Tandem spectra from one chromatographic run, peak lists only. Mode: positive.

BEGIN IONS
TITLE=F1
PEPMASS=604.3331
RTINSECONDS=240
89.060 17
133.085 37
144.077 30
166.090 20
177.111 19
188.103 9
221.138 8
601.324 63
601.826 34
602.329 20
604.333 999
END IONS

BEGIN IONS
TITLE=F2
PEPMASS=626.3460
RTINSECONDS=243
89.061 29
133.085 56
144.077 30
166.090 25
177.112 32
478.990 19
541.006 54
559.016 19
622.028 23
623.030 438
623.336 64
623.839 39
624.032 112
626.346 999
END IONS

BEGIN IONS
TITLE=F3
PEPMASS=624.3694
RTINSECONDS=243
477.987 42
540.004 103
622.026 999
END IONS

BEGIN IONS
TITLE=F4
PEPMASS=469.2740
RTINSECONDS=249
58.045 82
73.029 205
80.056 145
87.045 117
89.061 825
102.068 261
124.081 249
131.068 74
133.086 999
134.087 55
144.076 128
146.093 115
166.089 115
177.112 438
207.055 56
221.137 77
233.071 59
251.078 72
277.093 109
349.184 85
393.211 96
437.234 121
467.248 309
END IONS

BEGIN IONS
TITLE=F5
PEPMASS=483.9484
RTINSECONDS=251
58.044 129
73.029 170
80.055 147
87.045 183
89.060 867
102.068 251
124.081 306
131.067 80
133.086 999
134.090 62
144.076 220
146.093 153
155.098 59
177.111 412
221.139 88
233.072 58
251.078 88
277.096 100
305.156 62
349.183 81
393.208 76
437.236 79
481.260 167
481.924 386
482.259 266
END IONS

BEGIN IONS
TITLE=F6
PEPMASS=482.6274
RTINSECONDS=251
73.030 136
80.056 146
87.045 65
89.061 664
102.069 311
124.081 265
133.085 999
134.089 75
144.077 198
146.095 179
155.100 66
166.089 62
168.105 57
177.112 485
190.118 69
221.139 165
305.152 50
349.181 94
375.201 53
393.207 146
437.235 100
END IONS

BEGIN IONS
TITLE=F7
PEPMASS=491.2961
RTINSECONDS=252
58.045 193
73.030 302
80.055 301
87.045 126
89.061 999
102.068 481
111.073 56
115.076 48
117.090 57
124.081 338
131.069 80
133.086 904
134.090 66
144.075 110
146.093 71
155.099 133
161.065 50
174.072 45
177.112 300
178.114 69
196.084 62
221.139 98
251.078 64
277.092 55
END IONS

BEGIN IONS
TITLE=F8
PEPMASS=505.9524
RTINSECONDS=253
73.030 140
80.056 139
87.045 116
89.061 647
102.069 304
111.072 59
124.081 254
131.064 43
133.085 999
134.090 56
137.063 50
139.052 84
144.077 166
146.094 108
155.100 107
166.091 106
174.071 91
175.096 49
177.112 372
188.103 42
196.083 75
221.140 92
251.078 63
277.095 56
END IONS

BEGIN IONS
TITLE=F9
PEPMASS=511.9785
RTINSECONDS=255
58.044 57
73.029 169
80.055 151
87.044 70
89.060 830
102.068 306
117.090 68
124.081 359
131.069 49
133.085 999
134.089 92
144.076 245
146.094 171
155.100 129
168.107 55
177.112 580
188.106 47
199.093 55
221.137 121
331.170 62
349.181 76
393.206 100
419.223 72
437.234 95
481.262 89
END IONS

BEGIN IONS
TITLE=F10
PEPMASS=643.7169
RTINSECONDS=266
73.030 57
80.055 107
87.046 47
89.061 510
102.067 171
113.059 41
124.081 311
131.069 59
133.086 999
134.089 87
144.077 340
146.094 224
155.099 87
159.100 42
166.090 234
168.106 55
175.095 47
177.112 514
178.117 51
188.102 112
210.116 41
221.139 139
283.174 48
349.182 41
437.234 55
481.261 42
525.287 50
569.313 59
602.018 64
613.337 51
END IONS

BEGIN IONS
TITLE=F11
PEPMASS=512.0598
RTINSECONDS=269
58.044 170
73.029 296
80.056 217
87.045 198
89.060 925
102.068 429
111.073 42
115.075 45
117.092 44
124.081 345
131.069 52
133.086 999
134.089 53
137.062 45
144.076 98
146.094 147
152.058 50
155.100 49
161.065 47
166.089 59
168.107 47
174.072 110
177.112 387
178.115 44
196.085 67
221.136 52
251.080 45
277.096 49
349.181 40
437.237 50
481.259 42
END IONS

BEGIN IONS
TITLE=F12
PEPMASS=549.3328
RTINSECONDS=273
58.044 48
73.029 123
80.055 52
87.045 132
89.061 555
102.068 397
124.081 197
131.069 59
133.086 999
144.079 197
146.093 238
147.037 44
152.060 57
155.098 58
160.044 41
166.091 175
174.071 84
175.092 55
177.112 336
178.114 71
196.087 60
283.176 67
331.175 42
349.180 95
393.209 67
437.236 73
481.262 68
525.292 142
END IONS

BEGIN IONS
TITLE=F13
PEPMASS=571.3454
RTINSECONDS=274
73.030 146
80.055 219
87.045 119
89.061 487
102.068 400
111.073 68
124.081 405
131.070 53
133.086 999
134.089 54
144.076 215
146.094 190
152.063 42
155.098 71
159.101 41
166.092 157
168.106 78
174.073 57
175.098 45
177.112 500
178.120 40
188.102 59
210.115 42
221.139 83
240.112 43
265.163 43
349.187 42
393.212 66
437.233 82
481.261 57
525.283 71
569.314 86
END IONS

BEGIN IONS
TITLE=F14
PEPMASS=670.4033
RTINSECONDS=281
73.029 89
80.056 127
87.045 93
89.060 428
102.068 316
117.093 51
120.081 47
124.081 365
131.070 53
133.086 999
134.089 68
144.077 229
146.094 253
155.099 117
166.090 117
168.107 83
177.112 383
188.104 85
190.119 60
210.116 44
221.138 140
393.211 41
657.360 43
END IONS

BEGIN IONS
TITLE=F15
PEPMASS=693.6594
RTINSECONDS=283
58.044 40
73.029 121
80.055 138
87.045 152
89.061 548
102.068 367
111.073 45
113.059 50
117.091 60
124.081 506
131.070 72
133.086 999
134.087 43
144.077 192
146.094 216
155.100 144
166.089 148
168.106 85
175.096 65
177.112 451
178.115 51
188.104 70
190.121 56
221.137 119
481.260 42
569.313 40
613.339 40
END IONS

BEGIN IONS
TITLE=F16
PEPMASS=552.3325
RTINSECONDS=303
58.045 96
73.030 174
80.055 244
87.045 178
89.061 621
102.069 418
117.091 64
124.081 389
131.067 95
133.086 999
134.089 62
137.061 79
139.048 50
144.076 202
146.094 224
147.039 58
149.086 59
152.061 83
155.102 52
161.064 66
166.089 81
168.108 53
174.071 125
177.111 429
196.085 84
218.098 85
221.137 108
233.069 71
240.108 53
251.081 84
277.098 61
435.218 53
437.232 62
481.263 101
491.254 53
525.275 53
END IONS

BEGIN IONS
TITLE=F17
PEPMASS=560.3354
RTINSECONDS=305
58.044 143
73.030 238
80.056 455
87.045 104
89.061 527
102.068 387
115.078 80
124.081 650
131.067 71
133.086 999
134.090 69
137.063 286
138.032 72
144.078 325
146.094 273
152.059 104
160.046 84
161.065 103
166.090 293
168.107 85
174.072 150
175.089 68
177.111 524
196.083 74
207.053 103
218.098 77
221.138 103
232.129 65
233.071 91
251.076 96
262.123 66
277.094 65
393.206 79
437.241 70
481.260 91
525.288 88
END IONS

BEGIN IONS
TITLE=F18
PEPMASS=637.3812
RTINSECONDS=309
58.045 75
73.030 105
80.056 220
87.045 142
89.061 575
102.068 480
113.060 44
115.076 69
117.091 85
124.081 543
131.068 65
133.086 999
134.089 85
137.065 85
144.077 221
146.093 290
155.099 111
166.088 165
168.109 60
174.073 73
175.094 64
177.112 499
178.116 50
188.104 82
190.120 54
196.082 55
199.094 41
199.120 41
221.138 140
232.127 42
251.079 50
254.140 47
335.131 50
525.286 63
569.310 58
613.334 42
END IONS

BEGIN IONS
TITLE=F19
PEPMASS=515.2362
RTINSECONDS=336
238.102 83
306.127 44
320.143 165
321.148 44
338.154 614
339.157 154
346.122 48
380.201 999
381.204 350
406.180 385
407.184 128
515.232 76
END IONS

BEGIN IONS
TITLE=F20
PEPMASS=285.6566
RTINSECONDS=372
86.098 129
104.107 251
112.991 239
125.001 210
131.002 244
136.931 171
139.033 109
149.011 104
154.942 260
162.948 90
172.950 197
180.956 268
184.074 999
185.077 86
190.964 109
198.967 356
210.968 84
216.979 215
258.041 94
END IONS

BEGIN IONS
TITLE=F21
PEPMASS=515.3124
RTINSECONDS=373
104.107 228
146.982 113
238.099 47
306.128 61
313.272 187
320.143 193
337.147 52
338.154 491
339.157 219
346.123 106
364.132 65
380.202 999
381.203 323
382.213 47
406.180 684
407.182 184
408.183 41
459.247 433
460.252 107
478.327 41
END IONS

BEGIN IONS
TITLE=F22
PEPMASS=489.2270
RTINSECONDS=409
150.946 140
154.941 58
168.957 182
186.967 276
204.977 249
206.973 91
224.983 114
228.973 84
242.992 148
246.988 72
339.217 117
357.232 64
433.197 54
457.203 54
475.215 226
476.215 70
487.359 999
489.233 91
END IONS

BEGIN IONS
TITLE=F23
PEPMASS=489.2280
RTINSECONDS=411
150.948 141
168.957 155
186.968 219
204.978 218
224.982 73
228.981 77
242.995 165
339.219 106
357.232 44
433.203 66
457.203 46
475.210 160
476.218 53
487.359 999
489.232 104
END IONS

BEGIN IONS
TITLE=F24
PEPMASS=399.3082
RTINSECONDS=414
115.962 245
117.960 59
131.976 87
133.971 117
149.987 53
151.980 65
247.937 81
373.965 53
399.306 999
END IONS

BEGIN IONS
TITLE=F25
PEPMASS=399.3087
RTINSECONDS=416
115.962 141
133.969 141
151.979 73
177.977 44
393.966 62
399.305 999
END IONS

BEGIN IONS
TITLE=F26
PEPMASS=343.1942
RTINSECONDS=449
71.953 37
123.010 30
128.986 40
141.022 27
171.032 45
183.035 39
185.047 31
189.040 32
201.042 46
203.063 27
211.065 25
229.071 32
241.076 33
263.097 41
337.210 38
343.194 999
END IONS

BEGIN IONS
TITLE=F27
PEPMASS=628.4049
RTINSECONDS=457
133.084 111
144.077 57
177.112 61
210.116 36
625.032 83
625.400 72
628.405 999
END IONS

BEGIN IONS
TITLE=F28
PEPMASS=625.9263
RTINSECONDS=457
540.001 60
541.005 89
622.026 270
623.029 999
624.030 163
END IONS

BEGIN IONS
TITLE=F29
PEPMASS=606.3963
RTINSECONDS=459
133.087 60
144.078 92
177.111 73
603.384 78
606.395 999
END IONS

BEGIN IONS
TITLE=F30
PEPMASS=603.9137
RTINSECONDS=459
144.077 740
166.088 999
END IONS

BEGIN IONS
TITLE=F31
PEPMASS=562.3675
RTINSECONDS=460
133.084 40
177.113 62
559.363 66
559.414 53
560.357 64
562.365 999
END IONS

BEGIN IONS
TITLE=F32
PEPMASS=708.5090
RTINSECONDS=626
190.903 62
439.202 115
440.198 83
495.264 688
496.269 173
497.277 44
551.327 999
552.333 370
553.338 56
607.388 972
608.394 310
609.396 59
663.450 893
664.458 422
665.456 92
END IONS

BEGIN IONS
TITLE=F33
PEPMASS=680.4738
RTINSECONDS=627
439.200 146
495.263 999
496.269 305
551.329 697
552.331 352
553.346 90
607.385 458
608.396 241
663.452 403
664.448 180
END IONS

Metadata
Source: Homo sapiens
Instrument: impact
Material: intestinal biopsy
Clinical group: inflammatory bowel disease
Tags: IBD, Biopsy, GNPS, metabolomics
